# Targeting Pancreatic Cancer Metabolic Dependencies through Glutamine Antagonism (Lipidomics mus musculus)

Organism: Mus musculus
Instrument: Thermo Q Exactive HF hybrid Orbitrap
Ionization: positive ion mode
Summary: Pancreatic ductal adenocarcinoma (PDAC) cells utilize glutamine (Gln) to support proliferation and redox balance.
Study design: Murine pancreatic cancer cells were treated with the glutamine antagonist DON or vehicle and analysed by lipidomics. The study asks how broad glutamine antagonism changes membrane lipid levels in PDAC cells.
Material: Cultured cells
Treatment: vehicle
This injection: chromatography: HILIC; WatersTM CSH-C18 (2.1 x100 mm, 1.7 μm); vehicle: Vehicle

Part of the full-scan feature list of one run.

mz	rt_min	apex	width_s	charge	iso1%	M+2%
399.2871	19.24	1.7e4	5	-	-	-
359.2916	19.24	1.7e4	4	-	-	-
367.2604	19.24	1.7e4	5	-	-	-
375.2502	19.24	1.7e4	4	-	-	-
404.3019	19.24	1.6e4	4	-	-	-
358.2236	19.24	1.6e4	5	-	-	-
370.2711	19.24	1.6e4	5	-	-	-
368.2444	19.24	1.6e4	7	-	-	-
361.2346	19.24	1.6e4	7	-	-	-
401.2659	19.24	1.6e4	4	-	-	-
352.2493	19.24	1.6e4	8	-	-	-
363.2863	19.24	1.6e4	4	-	-	-
354.2400	19.24	1.6e4	5	-	-	-
413.2666	19.24	1.6e4	7	-	-	-
366.2861	19.24	1.5e4	4	-	-	-
384.2755	19.24	1.5e4	9	-	-	-
389.3021	19.24	1.4e4	4	-	-	-
377.2657	19.24	1.4e4	4	-	-	-
387.2501	19.24	1.4e4	5	-	-	-
362.2910	19.24	1.4e4	4	-	-	-
372.2503	19.24	1.4e4	4	-	-	-
406.2811	19.27	3.8e4	11	1	19	-
436.3435	19.27	2.4e4	9	1	36	-
593.9078	19.27	2.3e4	7	-	-	-
382.2724	19.27	1.8e4	8	-	-	-
391.2858	19.27	1.8e4	7	-	-	-
593.9440	19.29	4.2e4	8	-	-	-
480.8675	19.29	3.9e4	7	-	-	-
482.8624	19.29	1.7e4	21	-	-	-
536.8986	19.29	1.5e4	8	-	-	-
579.9281	19.29	1.5e4	8	-	-	-
533.8864	19.31	1.6e5	9	1	20	63
466.8518	19.31	5.8e4	7	-	-	-
452.8360	19.31	5.6e4	7	-	-	-
519.8706	19.31	3.1e4	9	1	20	83
531.8913	19.31	2.8e4	9	1	22	-
553.8960	19.31	2.6e4	7	-	-	-
551.8970	19.31	2.5e4	9	-	-	-
469.8627	19.31	2.4e4	7	-	-	-
468.8463	19.31	2.3e4	20	-	-	-
